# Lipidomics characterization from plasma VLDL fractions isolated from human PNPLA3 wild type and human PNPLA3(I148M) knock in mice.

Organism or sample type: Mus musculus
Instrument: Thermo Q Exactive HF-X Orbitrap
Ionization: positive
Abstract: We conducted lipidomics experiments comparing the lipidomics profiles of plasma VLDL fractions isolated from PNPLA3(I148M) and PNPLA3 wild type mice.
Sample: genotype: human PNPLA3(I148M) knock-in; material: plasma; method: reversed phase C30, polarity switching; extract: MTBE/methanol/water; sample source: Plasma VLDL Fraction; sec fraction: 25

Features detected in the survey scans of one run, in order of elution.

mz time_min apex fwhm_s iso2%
223.9885 1.59 2.5e5 4 -
205.1450 1.59 2.3e5 4 -
286.0248 1.59 2.1e5 8 -
487.3607 1.59 2.0e5 4 -
243.0195 1.59 1.8e5 7 -
337.2349 1.59 1.7e5 11 -
211.1441 1.59 1.6e5 4 -
271.1694 1.60 2.1e5 21 -
403.3896 1.62 7.4e5 9 -
304.2998 1.62 2.2e5 14 -
258.2217 1.62 1.9e5 8 -
289.2373 1.63 3.6e5 7 -
268.1908 1.63 1.9e5 8 -
329.2086 1.63 1.7e5 10 -
307.2266 1.63 1.5e5 12 -
265.1779 1.68 1.7e5 10 -
264.1747 1.69 4.7e5 8 -
429.4054 1.75 7.4e5 10 -
288.2533 1.77 6.1e5 14 -
431.2180 1.77 4.0e5 10 -
381.1100 1.78 2.6e5 11 -
417.4053 1.80 1.5e5 12 -
261.0660 1.81 3.8e5 4 -
426.3427 1.81 2.1e5 11 -
470.3692 1.81 2.0e5 11 -
514.3957 1.81 1.5e5 10 -
266.2225 1.81 1.4e5 4 -
232.1122 1.84 5.8e5 7 -
310.1795 1.84 2.1e5 9 -
382.3165 1.84 1.7e5 11 -
211.1099 1.86 1.8e5 9 -
354.3002 1.86 1.6e5 10 -
313.1434 1.86 1.4e5 10 -
291.2318 1.87 5.9e5 11 -
312.2297 1.87 2.9e5 8 -
309.2423 1.87 2.8e5 12 -
326.2690 1.87 2.7e5 11 -
311.2092 1.87 1.7e5 9 -
355.2355 1.89 1.9e5 9 -
331.2251 1.89 1.5e5 13 -
313.3213 1.90 3.0e5 9 -
455.4210 1.93 5.6e5 12 -
378.3212 1.95 4.1e5 9 -
316.3210 1.95 1.7e5 21 -
399.2508 1.96 4.5e5 11 -
371.3267 1.98 2.5e5 9 -
324.2169 2.02 3.9e5 10 -
342.1677 2.02 2.3e5 9 -
205.0862 2.02 2.1e5 10 -
265.1435 2.02 2.1e5 10 -
209.0811 2.04 2.3e5 9 -
475.4474 2.05 3.4e5 10 -
576.4116 2.06 1.7e5 12 -
273.1849 2.09 1.7e5 11 -
532.3852 2.11 1.9e5 12 -
488.3588 2.11 1.4e5 13 -
528.4112 2.13 1.5e5 12 -
388.3980 2.16 2.1e5 8 -
484.3848 2.16 1.9e5 12 -
440.3586 2.17 2.1e5 13 -
416.2677 2.17 1.7e5 13 -
258.2792 2.20 3.1e5 14 -
501.4629 2.20 2.8e5 14 -
460.2941 2.23 2.8e5 12 -
396.3323 2.23 1.7e5 12 -
494.3244 2.26 7.0e5 12 -
332.3311 2.26 2.0e5 14 -
504.3204 2.28 2.9e5 12 -
269.2088 2.28 2.4e5 11 -
636.3992 2.29 2.1e5 14 -
247.2268 2.29 1.4e5 8 -
403.2328 2.31 5.5e5 11 -
592.3730 2.31 3.5e5 13 -
548.3467 2.31 3.3e5 13 -
596.3354 2.32 1.8e5 12 -
425.2146 2.34 5.6e5 11 -
526.2933 2.37 2.8e5 13 -
554.2883 2.43 2.5e5 8 -
572.3350 2.44 2.6e5 11 -
369.3839 2.44 1.5e5 18 -
329.2107 2.46 1.9e5 10 -
445.4366 2.51 3.2e5 11 -
502.2932 2.51 1.5e5 14 -
215.2200 2.51 1.4e5 115 -
482.3244 2.54 3.2e5 10 -
316.2846 2.54 1.4e5 12 -
289.2374 2.56 1.4e5 10 -
306.2637 2.57 1.4e5 10 -
311.2190 2.59 1.4e5 10 -
502.3742 2.62 2.2e5 11 -
458.3478 2.66 3.7e5 12 -
414.3214 2.68 3.7e5 11 -
275.2370 2.69 2.6e5 10 -
293.2474 2.71 7.3e5 10 -
315.2295 2.71 4.7e5 10 -
310.2740 2.71 1.9e5 10 -
266.2842 2.71 1.6e5 12 -
261.0659 2.74 5.2e5 4 -
256.0869 2.74 2.9e5 4 -
201.0084 2.74 2.7e5 4 -
228.2323 2.77 3.3e5 10 -
341.3528 2.80 1.6e5 10 -
546.3563 2.84 2.9e5 12 -
355.9343 2.86 6.4e5 258 -
284.3311 2.86 2.3e5 9 -
286.3103 2.93 4.2e5 7 -
503.4786 2.93 3.0e5 8 -
601.4722 3.11 2.4e5 65 -
306.3002 3.11 1.5e5 38 -
311.2555 3.12 2.5e5 25 -
242.2843 3.12 2.4e5 7 -
380.9471 3.14 1.4e5 219 -
556.4425 3.15 7.8e5 100 -
518.3223 3.15 7.6e5 10 -
415.4259 3.15 5.4e5 11 -
312.3259 3.17 3.5e5 10 -
485.4679 3.20 1.5e5 8 -
407.3364 3.30 1.7e5 11 -
285.2981 3.32 3.6e5 176 -
469.3137 3.33 3.7e5 11 -
363.3104 3.33 3.5e5 12 -
380.3372 3.35 7.5e5 12 -
268.2998 3.35 5.0e5 8 -
242.2479 3.37 1.5e5 9 -
594.3772 3.39 1.9e5 19 -
632.4737 3.41 1.8e5 8 -
292.2845 3.41 1.6e5 8 -
297.2400 3.46 3.2e5 10 -
588.4477 3.47 3.9e5 7 -
486.3463 3.49 2.0e5 11 -
415.4259 3.55 5.0e5 12 -
425.2874 3.56 4.0e5 13 -
420.3322 3.56 3.6e5 14 -
684.4454 3.57 3.2e5 13 -
439.3415 3.64 2.3e5 8 -
352.2846 3.64 1.6e5 10 -
654.3326 3.65 6.8e5 12 11
637.3059 3.65 2.8e5 12 -
548.3714 3.65 2.1e5 8 -
417.2975 3.70 3.0e5 8 -
480.3452 3.71 1.7e5 12 -
636.4241 3.84 7.8e5 20 9
482.3611 3.84 5.7e5 11 -
510.3560 3.93 7.5e5 10 -
508.3768 4.02 4.2e5 11 -
300.2897 4.16 1.6e5 9 -
299.2582 4.20 1.4e5 13 -
312.3623 4.22 5.1e5 11 -
554.1766 4.22 2.6e5 15 -
407.2557 4.22 1.5e5 10 -
447.2484 4.22 1.5e5 9 -
368.4252 4.22 1.4e5 41 -
371.1013 4.32 1.7e5 21 -
314.3417 4.42 2.8e5 8 -
650.4396 4.68 5.6e5 20 11
270.3155 4.74 1.5e5 8 -
546.3533 4.91 4.6e5 10 -
261.0659 4.96 3.9e5 4 -
256.0868 4.96 2.2e5 4 -
453.3981 4.96 2.2e5 23 -
201.0084 4.96 1.5e5 9 -
383.4442 4.97 3.6e5 88 -
325.2712 4.99 4.0e5 9 -
550.3874 5.00 4.7e5 11 -
452.3948 5.02 7.4e5 34 -
223.0700 5.05 2.0e5 9 -
391.3417 5.08 1.7e5 11 -
482.3246 5.11 2.2e5 9 -
364.3421 5.19 2.8e5 61 -
474.3905 5.59 5.0e5 12 -
209.1537 5.59 3.9e5 13 -
430.3642 5.59 3.8e5 12 -
270.2428 5.59 2.4e5 12 -
431.3846 5.60 3.8e5 12 -
229.1992 5.60 2.8e5 16 -
208.1696 5.60 1.6e5 13 -
510.3920 5.93 2.0e5 12 -
564.4474 5.93 1.8e5 7 -
538.3874 6.02 4.8e5 11 -
520.4213 6.02 1.9e5 7 -
339.2870 6.08 6.2e5 9 -
628.1954 6.09 3.8e5 16 -
317.3051 6.09 2.0e5 8 -
244.1908 6.18 7.4e5 13 -
271.2267 6.18 2.0e5 20 -
328.3211 6.33 3.0e5 9 -
225.0656 6.49 4.1e5 7 -
374.3028 6.49 2.0e5 56 -
339.1391 6.49 1.5e5 20 -
406.3292 6.51 5.3e5 43 -
474.3905 6.51 4.6e5 41 -
433.3053 6.51 2.0e5 5 -
717.6129 6.51 2.0e5 66 -
205.0596 6.51 1.7e5 6 -
250.1778 6.52 5.6e5 343 -
376.3186 6.52 3.1e5 89 -
443.1833 6.52 2.2e5 19 -
517.2568 6.52 1.7e5 24 -
373.2354 6.52 1.6e5 5 -
350.2664 6.54 2.2e5 49 -
